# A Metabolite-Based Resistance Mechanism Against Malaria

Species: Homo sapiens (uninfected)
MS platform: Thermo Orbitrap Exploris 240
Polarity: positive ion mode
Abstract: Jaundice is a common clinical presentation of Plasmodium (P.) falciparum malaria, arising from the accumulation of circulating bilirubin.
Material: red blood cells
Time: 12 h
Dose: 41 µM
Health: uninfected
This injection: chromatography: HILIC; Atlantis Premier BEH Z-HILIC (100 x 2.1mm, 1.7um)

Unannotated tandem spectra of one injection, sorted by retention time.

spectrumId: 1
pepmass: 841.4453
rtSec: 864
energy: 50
masses: [807.4163,775.4242,772.9268,768.4426,767.4443,713.4520,665.3672,654.3600,553.3091,425.2157]
heights: [42.4,39.5,73.5,71.7,64.4,38.1,37.8,88.0,100.0,37.7]

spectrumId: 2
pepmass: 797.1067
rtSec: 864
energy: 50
masses: [767.4451,757.4890,729.4023,654.3625,638.1132,400.1637]
heights: [100.0,70.0,68.0,63.9,59.1,64.4]

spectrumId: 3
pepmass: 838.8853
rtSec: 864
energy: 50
masses: [679.1658,593.4271,566.0516,543.2639,528.9255,525.3856,479.4476,358.7470,128.9827,110.0713]
heights: [76.0,75.2,75.2,80.8,74.8,88.3,72.9,78.1,73.2,100.0]

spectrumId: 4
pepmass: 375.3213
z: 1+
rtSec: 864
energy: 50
masses: [322.1584,287.3338,191.1964,111.0660]
heights: [93.8,100.0,83.9,82.2]

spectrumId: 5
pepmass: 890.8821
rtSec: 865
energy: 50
masses: [864.4783,820.4720,813.4235,768.4490,767.4451,655.3610,654.3604,553.3146,467.1900,446.2143]
heights: [44.5,39.4,47.0,53.5,100.0,36.3,77.0,36.9,38.2,34.2]

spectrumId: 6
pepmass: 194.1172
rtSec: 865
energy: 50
masses: [194.1179,135.0439,127.0313,107.0494,58.0653]
heights: [45.1,100.0,10.5,32.1,30.4]

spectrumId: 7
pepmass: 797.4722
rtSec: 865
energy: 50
masses: [767.4409,654.3546,416.9320]
heights: [100.0,88.6,56.8]

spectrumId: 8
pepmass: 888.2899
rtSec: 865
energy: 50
masses: [756.5442,191.6023,157.2027]
heights: [86.5,100.0,85.5]

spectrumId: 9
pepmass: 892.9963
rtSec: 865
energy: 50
masses: [835.0145,613.2922]
heights: [85.0,100.0]

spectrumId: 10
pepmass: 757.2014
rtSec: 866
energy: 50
masses: [738.7322,726.9142,642.9097,624.3281,614.4933,607.4667,492.9521,467.9965,441.7888,401.3166]
heights: [100.0,91.1,86.8,94.5,86.9,94.8,88.6,85.9,89.2,88.0]

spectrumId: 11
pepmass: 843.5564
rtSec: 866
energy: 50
masses: [843.5598,572.0150,483.9601]
heights: [100.0,53.8,49.7]

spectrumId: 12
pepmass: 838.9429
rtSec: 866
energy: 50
masses: [580.6259,228.4229,202.9312,134.8185,128.6342,110.0712]
heights: [72.3,85.9,61.1,63.1,64.7,100.0]

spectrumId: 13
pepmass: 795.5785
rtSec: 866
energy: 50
masses: [147.5108,120.0809,110.0717,84.7123]
heights: [77.5,92.9,100.0,75.8]

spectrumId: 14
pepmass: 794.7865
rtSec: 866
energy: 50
masses: [776.5803,676.8326,644.5718,290.4148,263.6446,228.4356,113.5483]
heights: [87.1,81.7,79.8,76.8,72.0,100.0,83.2]

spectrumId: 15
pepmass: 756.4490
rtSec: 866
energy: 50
masses: [625.0235,599.0475,338.0258,303.3050,145.8986,110.0714,86.0968,84.0806,83.8983]
heights: [39.3,34.8,34.4,39.1,39.7,100.0,50.2,41.9,39.1]

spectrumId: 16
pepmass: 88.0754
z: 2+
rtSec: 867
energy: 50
masses: [93.2852,88.0756,71.0494,70.0650,54.6412,49.5002,43.0178,40.8312]
heights: [9.2,100.0,8.0,50.7,8.2,8.1,23.2,8.8]

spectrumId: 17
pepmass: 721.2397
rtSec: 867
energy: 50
masses: [3280.5659,1624.1417,1032.4653]
heights: [100.0,92.4,87.7]

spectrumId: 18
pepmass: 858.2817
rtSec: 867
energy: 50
masses: [236.0306,129.1026,120.0808,110.0712]
heights: [12.4,36.8,16.8,100.0]

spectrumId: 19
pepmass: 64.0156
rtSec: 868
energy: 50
masses: [60.2893,59.9445,59.5951,47.5564,47.2064,46.0695,44.7135,42.4859,40.4173,40.2758]
heights: [92.3,95.4,95.3,97.3,88.6,90.3,87.2,100.0,96.2,92.7]

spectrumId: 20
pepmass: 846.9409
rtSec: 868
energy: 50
masses: [791.7426]
heights: [100.0]

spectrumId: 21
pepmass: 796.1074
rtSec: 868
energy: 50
masses: [483.3515]
heights: [100.0]

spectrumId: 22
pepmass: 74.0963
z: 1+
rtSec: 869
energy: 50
masses: [74.0964,46.0651]
heights: [100.0,10.6]

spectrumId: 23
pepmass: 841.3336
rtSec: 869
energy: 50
masses: [820.4856,768.4490,767.4399,749.4421,748.4125,656.3654,654.3611,637.3439,553.3134,412.2164]
heights: [37.2,76.1,85.2,41.7,35.2,47.1,100.0,32.7,56.9,45.8]

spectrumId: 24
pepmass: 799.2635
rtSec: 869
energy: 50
masses: [568.2914,483.6720]
heights: [98.3,100.0]

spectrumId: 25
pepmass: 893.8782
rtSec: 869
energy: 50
masses: [2377.9907,1083.1365,970.3866,934.6331,893.3049]
heights: [85.0,99.1,85.4,95.8,100.0]

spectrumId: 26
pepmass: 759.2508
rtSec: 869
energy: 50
masses: [129.1023,120.0809,110.0711,86.0964,84.0807]
heights: [26.1,32.6,100.0,47.6,67.2]

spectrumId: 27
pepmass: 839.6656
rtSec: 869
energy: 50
masses: [597.7693,316.1831,228.4309,130.2195,110.0714,92.4584]
heights: [73.5,61.1,91.7,66.3,100.0,74.4]

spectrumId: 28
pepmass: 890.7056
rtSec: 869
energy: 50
masses: [878.4761,866.5037,857.4594,772.4156,768.4417,767.4440,656.3723,654.3636,553.3112,445.2097]
heights: [35.4,47.2,31.4,52.9,36.4,91.1,34.3,100.0,47.5,37.3]

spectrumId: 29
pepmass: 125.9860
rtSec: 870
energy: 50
masses: [123.2555,116.6830,108.0445,84.9596,69.4083,53.3692,41.0740]
heights: [27.8,29.8,100.0,39.7,29.0,28.2,26.3]

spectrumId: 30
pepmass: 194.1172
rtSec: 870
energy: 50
masses: [194.1176,135.0441,107.0493,58.0652,44.0707]
heights: [85.6,100.0,22.6,25.3,10.3]

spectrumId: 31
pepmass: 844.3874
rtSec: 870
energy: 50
masses: [706.0153]
heights: [100.0]

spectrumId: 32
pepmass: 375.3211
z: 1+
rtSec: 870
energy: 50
masses: [228.4278,132.2125,99.1880,70.3069,55.5730]
heights: [95.3,100.0,95.4,95.2,81.9]

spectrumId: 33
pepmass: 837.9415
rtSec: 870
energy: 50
masses: [752.3597,398.4261,269.0084,182.8278,120.1220,111.9745]
heights: [90.9,92.4,81.0,77.2,100.0,81.1]

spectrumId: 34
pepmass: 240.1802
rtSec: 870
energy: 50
masses: [204.3125,160.6761,101.7442,50.2724]
heights: [76.9,100.0,77.9,75.8]

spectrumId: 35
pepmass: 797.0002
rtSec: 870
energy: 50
masses: [791.4023,768.4389,767.4460,749.4339,693.3919,671.6132,654.3613,641.6187,553.3049,476.2575]
heights: [48.2,56.7,100.0,43.2,39.5,40.7,96.5,41.5,40.8,36.5]

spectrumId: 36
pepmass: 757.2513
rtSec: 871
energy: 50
masses: [705.1355,568.7172,487.5871,434.6536]
heights: [100.0,98.6,80.6,83.9]

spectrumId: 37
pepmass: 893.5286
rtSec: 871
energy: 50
masses: [559.2925]
heights: [100.0]

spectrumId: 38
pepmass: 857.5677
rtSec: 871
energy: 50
masses: [663.6696,498.6794,472.6746]
heights: [95.3,100.0,98.3]

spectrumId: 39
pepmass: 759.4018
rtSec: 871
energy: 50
masses: [691.2137,581.7633,508.5974]
heights: [100.0,96.9,97.3]

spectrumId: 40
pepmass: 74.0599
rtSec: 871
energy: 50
masses: [74.0601,46.0651]
heights: [9.5,100.0]

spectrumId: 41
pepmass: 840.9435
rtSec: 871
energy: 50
masses: [820.4828,813.4292,807.4438,772.4244,767.4477,654.3583,553.3116,476.2620,467.1906,453.2361]
heights: [45.4,38.9,35.4,51.8,100.0,83.9,62.0,37.6,36.3,31.7]

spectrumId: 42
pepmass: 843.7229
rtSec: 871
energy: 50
masses: [553.8386,421.1505]
heights: [91.4,100.0]

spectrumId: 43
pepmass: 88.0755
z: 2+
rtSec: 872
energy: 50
masses: [137.3815,116.9499,93.2434,91.2306,89.7634,88.0756,70.0653,61.9560,59.6656,43.0179]
heights: [9.6,9.0,9.4,8.2,9.5,100.0,37.3,9.1,9.6,24.2]

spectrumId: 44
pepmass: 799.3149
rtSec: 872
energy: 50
masses: [795.9564,406.4239]
heights: [100.0,84.9]

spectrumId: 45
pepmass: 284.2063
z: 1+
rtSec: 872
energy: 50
masses: [228.4234,64.7273,62.3642]
heights: [100.0,58.1,57.0]

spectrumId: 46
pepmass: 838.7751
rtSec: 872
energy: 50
masses: [342.5637,110.0710]
heights: [68.7,100.0]

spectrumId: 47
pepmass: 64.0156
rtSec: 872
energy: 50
masses: [56.7756,53.0057]
heights: [81.6,100.0]

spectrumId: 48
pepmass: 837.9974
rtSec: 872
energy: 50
masses: [636.5167,284.5120,205.7406,114.6661,94.7792]
heights: [99.2,100.0,83.5,96.9,97.0]

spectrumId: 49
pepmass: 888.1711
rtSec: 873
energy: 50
masses: [129.1027,110.0724,94.8943,94.3644]
heights: [79.3,100.0,51.7,61.4]

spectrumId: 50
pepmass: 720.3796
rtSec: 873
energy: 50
masses: [513.7180,253.9470,156.9593,77.9660]
heights: [100.0,89.1,93.6,85.4]

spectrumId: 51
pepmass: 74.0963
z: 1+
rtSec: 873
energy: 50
masses: [74.0964,46.0651]
heights: [100.0,10.2]

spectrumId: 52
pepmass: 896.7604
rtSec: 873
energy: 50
masses: [663.3265,469.8640,435.3632,426.7379]
heights: [100.0,65.8,72.1,63.3]

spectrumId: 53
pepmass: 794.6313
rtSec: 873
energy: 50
masses: [435.1906,134.6829]
heights: [100.0,99.9]

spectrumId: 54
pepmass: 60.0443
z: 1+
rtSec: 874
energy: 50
masses: [60.0443,43.0178,42.0338]
heights: [100.0,36.8,2.2]

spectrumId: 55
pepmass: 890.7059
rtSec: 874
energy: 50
masses: [867.4988,866.5028,820.4841,807.4343,772.4288,768.4479,767.4342,654.3608,553.3083,467.1888]
heights: [31.5,31.8,32.6,27.1,42.1,28.4,100.0,85.4,57.4,29.6]

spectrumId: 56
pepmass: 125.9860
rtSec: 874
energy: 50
masses: [108.0448,84.9599,62.9377]
heights: [100.0,48.9,33.3]

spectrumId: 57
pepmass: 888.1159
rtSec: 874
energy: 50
masses: [628.1348]
heights: [100.0]

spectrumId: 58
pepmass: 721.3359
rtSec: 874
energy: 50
masses: [491.0467]
heights: [100.0]

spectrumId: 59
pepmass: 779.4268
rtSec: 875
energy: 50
masses: [4946.1436,2728.8584,2017.4175,1687.2814,1645.6699,1218.7861,1165.1327]
heights: [96.7,87.2,95.1,90.4,82.4,100.0,84.6]

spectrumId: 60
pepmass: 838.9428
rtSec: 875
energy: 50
masses: [813.0747,110.0718,92.0603,88.9117]
heights: [73.9,100.0,81.9,70.4]
